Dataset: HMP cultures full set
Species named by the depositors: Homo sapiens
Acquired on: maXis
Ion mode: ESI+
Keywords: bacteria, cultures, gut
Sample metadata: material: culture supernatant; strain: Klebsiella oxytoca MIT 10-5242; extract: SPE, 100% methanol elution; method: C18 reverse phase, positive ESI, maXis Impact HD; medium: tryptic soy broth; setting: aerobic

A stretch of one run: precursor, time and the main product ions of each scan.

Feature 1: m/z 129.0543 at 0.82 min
Top (over 60%)	129.0547
Mid (5 to 25%)	83.0486 101.0606 114.0455 84.0808

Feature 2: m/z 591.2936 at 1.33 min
Top (over 60%)	591.2925
High (25 to 60%)	332.1447 223.1549
Mid (5 to 25%)	110.0713 178.1346 251.1493 424.7147 129.1021 361.1982 474.2495 582.2901 235.0933 517.7616 240.1347 333.1492
Low (up to 5%)	84.0809 474.7523 224.1615 582.7892 239.1498 518.2670 185.0920 148.0598 425.7257 157.0975 252.1526 344.1765 179.1382

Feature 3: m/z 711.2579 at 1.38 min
Top (over 60%)	711.2556 613.2827 413.2019 595.2708
High (25 to 60%)	344.1802 296.1230 167.0827 321.1575 414.2040
Mid (5 to 25%)	139.0859 614.2900 693.2529 229.1137 227.1025 594.1711 576.1664 173.0927 597.2783 675.2433 672.2759 199.1082 179.0849 479.1968 314.1314 368.0822 478.2073 596.2769 345.1813

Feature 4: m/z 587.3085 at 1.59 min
Top (over 60%)	587.3050 217.1195
Mid (5 to 25%)	129.1006 84.0776 110.0695 479.2523 243.1115 243.1596 582.7888 209.0548 458.7620 465.2534 482.2212 341.1092 191.0746 474.2564 437.2147 449.2436 578.7900 297.1295 194.0634 208.1073 341.1470 264.1363 458.2400 472.2370 579.2948 244.0890

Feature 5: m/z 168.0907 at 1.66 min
Top (over 60%)	168.0903
High (25 to 60%)	112.0457 121.0518
Mid (5 to 25%)	103.0425 129.0196 132.0658 148.0749 147.0349 84.9591 115.0073 150.1219 139.0685 161.0828 94.0341 159.0879 108.0675 151.1198
Low (up to 5%)	143.9680 120.8651 134.0212 103.1038

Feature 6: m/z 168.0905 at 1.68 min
Top (over 60%)	168.0890
Mid (5 to 25%)	112.0487 121.0503 94.0350 148.0727 145.0257 129.0260 139.1291
Low (up to 5%)	147.0356 120.0441 165.0433 118.0945 150.1276 84.9477 84.9643

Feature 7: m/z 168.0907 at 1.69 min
Top (over 60%)	168.0901
High (25 to 60%)	112.0448 103.0374
Mid (5 to 25%)	132.0618 84.9584 147.0343 145.0878 123.0525 121.0551 124.0878 118.0883 141.0708 150.1243 129.0193 133.0159 88.9830 131.0998 165.0453 96.0267 115.0028 140.0629 148.0755 150.1082
Low (up to 5%)	149.0477 139.8316 133.1090

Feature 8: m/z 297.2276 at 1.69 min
Top (over 60%)	149.1178
High (25 to 60%)	131.1077
Mid (5 to 25%)	117.0895 291.0913 84.0793 246.7821 84.0432 212.9548 224.1402 286.6881 116.0738
Low (up to 5%)	110.0671 132.1219 156.0747 169.1337 150.1181 129.1010 171.0631 204.0676 220.1107 154.0324 198.1220 212.0340 151.0780 183.1541 147.1172

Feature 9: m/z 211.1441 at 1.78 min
Top (over 60%)	211.1415
Mid (5 to 25%)	86.0937 98.0589 154.0755 143.0302 116.0694 84.9591 138.1295 135.0891 114.0911 149.0512 153.0632 191.0833 183.1423 95.0855
Low (up to 5%)	100.0733

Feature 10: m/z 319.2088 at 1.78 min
Top (over 60%)	171.0988
Mid (5 to 25%)	136.0750 173.1284 244.1273 129.1039 172.1018 147.0411 84.0823 173.1060
Low (up to 5%)	130.0527 119.0491 201.1308 142.0836 227.0996 292.1657 147.0730 120.0833 286.1616 148.0607 250.0243 128.1039 124.1120

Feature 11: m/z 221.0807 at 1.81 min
Top (over 60%)	107.0483
High (25 to 60%)	203.0744 175.0735 85.0295 105.0677
Mid (5 to 25%)	86.0952 133.0642 161.0725 147.0813 196.0551 147.0470 155.0583 99.0087 131.0521 141.9603 132.0582 201.1400 95.0878 157.0557 187.0411 101.0276 198.9677 84.0756 161.0156 159.9949

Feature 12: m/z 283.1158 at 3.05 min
Top (over 60%)	283.1123
Mid (5 to 25%)	223.0725 218.1073 246.1932 165.9996 93.0576 214.0774 231.1100 223.0935 233.0703 241.1107 200.1061 120.0772 242.0759 83.0106 116.0725 199.0311 218.9970 236.0914

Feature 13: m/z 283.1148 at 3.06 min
Top (over 60%)	283.1187
High (25 to 60%)	223.0945
Mid (5 to 25%)	180.0815 133.0644 188.9905 97.0999 205.0083 213.0802 209.0803 92.0511 211.1414 229.9452 277.0955 189.0095 215.9377 223.0585 108.0431 148.9512 135.1146 237.1692 179.1091 213.1417 86.9487 245.1289 281.1776 187.0248 239.0874 243.8872

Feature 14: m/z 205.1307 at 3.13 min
Top (over 60%)	205.1310
High (25 to 60%)	178.1214
Mid (5 to 25%)	179.1257 185.0775 172.9490 165.1120 175.0573 182.0782 126.0059 171.0529 195.0606 188.0716 201.0087 164.1111 165.0898 170.0472
Low (up to 5%)	197.1170

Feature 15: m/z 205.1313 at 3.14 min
Top (over 60%)	205.1307
High (25 to 60%)	178.1214
Mid (5 to 25%)	135.1169 101.0569 124.0170 180.9673 196.1418 153.9280 113.9829 88.0490
Low (up to 5%)	154.0275

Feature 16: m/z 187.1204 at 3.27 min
Top (over 60%)	187.1225
Mid (5 to 25%)	134.0530 165.0739 102.9466 145.9299 169.0912 159.1288 145.1071 109.0007 165.0376 156.0321 160.0302
Low (up to 5%)	175.9816

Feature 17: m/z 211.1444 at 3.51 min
Top (over 60%)	211.1459
Mid (5 to 25%)	138.1239 86.0948 98.0566 189.0786 169.9535 125.0413 113.9565 131.9301 153.0640 186.9628 192.0700

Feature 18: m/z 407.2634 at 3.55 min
Top (over 60%)	105.0534
Mid (5 to 25%)	215.1341 148.0849 248.8880 106.0562 202.1155 294.1770 339.2194 315.0908 159.0925 266.8688 344.1728 245.0910 214.9996 321.9831 405.1266 241.0787 118.0873 314.7986 133.9696 86.0978 382.0752 106.1385 259.1039

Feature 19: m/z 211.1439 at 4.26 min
Top (over 60%)	211.1467
Mid (5 to 25%)	194.9115 183.1543 139.1097 114.0913 86.0889 173.1563 138.1297 110.0598 154.0816 171.1177 154.0644 185.1323 184.1503

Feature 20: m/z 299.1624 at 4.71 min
Top (over 60%)	299.1661
Mid (5 to 25%)	195.1157 84.9560 137.0008 293.0572 191.0009 252.9624 102.0903 276.8935 112.1182 283.0697 116.0022 274.0940 212.9303 297.0483 85.1006

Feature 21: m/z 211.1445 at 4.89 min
Top (over 60%)	211.1415
Mid (5 to 25%)	86.0971 184.1369 185.1630 165.0994 98.0610 153.0632 192.1770 89.9463 90.9035 170.9105 183.1465

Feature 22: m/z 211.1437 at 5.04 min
Top (over 60%)	211.1468
Mid (5 to 25%)	84.9578 195.1104 167.1536 171.0760 129.9279 154.0714

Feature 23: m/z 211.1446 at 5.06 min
Top (over 60%)	211.1458
Mid (5 to 25%)	86.0968 183.1456 179.1210 133.0291 199.0670 126.0776 104.9682 130.0632 154.0760 177.0737
Low (up to 5%)	84.9604 186.9258 87.0983

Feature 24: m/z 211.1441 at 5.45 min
Top (over 60%)	86.0953 201.0193 127.0930 199.1425 154.0701 174.9834
High (25 to 60%)	139.0879 98.0592 84.9569 185.1657 183.1468 173.1310 155.1539 165.1056 169.0803 170.9509

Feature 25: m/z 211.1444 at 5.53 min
Top (over 60%)	211.1457
Mid (5 to 25%)	193.0972 138.1269 188.9238 86.0581 86.0966 168.1001 171.1226 115.0843 168.1539 141.1047 154.0804

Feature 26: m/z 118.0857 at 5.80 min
Top (over 60%)	118.0855
Mid (5 to 25%)	102.9480

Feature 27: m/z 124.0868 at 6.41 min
Top (over 60%)	124.0867
Low (up to 5%)	113.9575

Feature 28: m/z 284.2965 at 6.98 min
Top (over 60%)	284.2971
Mid (5 to 25%)	83.0853 169.0367 225.1072 243.8801 263.8920 195.8640 127.9726 210.8766 207.8801 243.9083 282.1967 184.9511 230.8723 215.8862 217.8594 115.9595 268.8452 81.0700 85.1027 259.9893 261.8521
Low (up to 5%)	213.1411

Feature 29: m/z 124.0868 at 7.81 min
Top (over 60%)	124.0874
Low (up to 5%)	83.0605

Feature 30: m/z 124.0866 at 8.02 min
Top (over 60%)	124.0863
Low (up to 5%)	85.0386

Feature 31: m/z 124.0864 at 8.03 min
Top (over 60%)	124.0868
Low (up to 5%)	115.9641

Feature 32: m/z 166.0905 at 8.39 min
Top (over 60%)	120.0799 166.0934
Mid (5 to 25%)	123.0864 125.0778 121.0808 149.0573 133.0731 149.0849 131.0479 139.0587 148.0903 124.0884 156.9452

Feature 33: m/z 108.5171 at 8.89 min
Top (over 60%)	90.5079

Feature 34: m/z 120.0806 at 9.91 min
Top (over 60%)	120.0823
Mid (5 to 25%)	103.1377 103.0519 107.0723

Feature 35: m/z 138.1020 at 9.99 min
Top (over 60%)	138.1037
Mid (5 to 25%)	96.0835 81.0566 121.0753 97.0933 98.0781
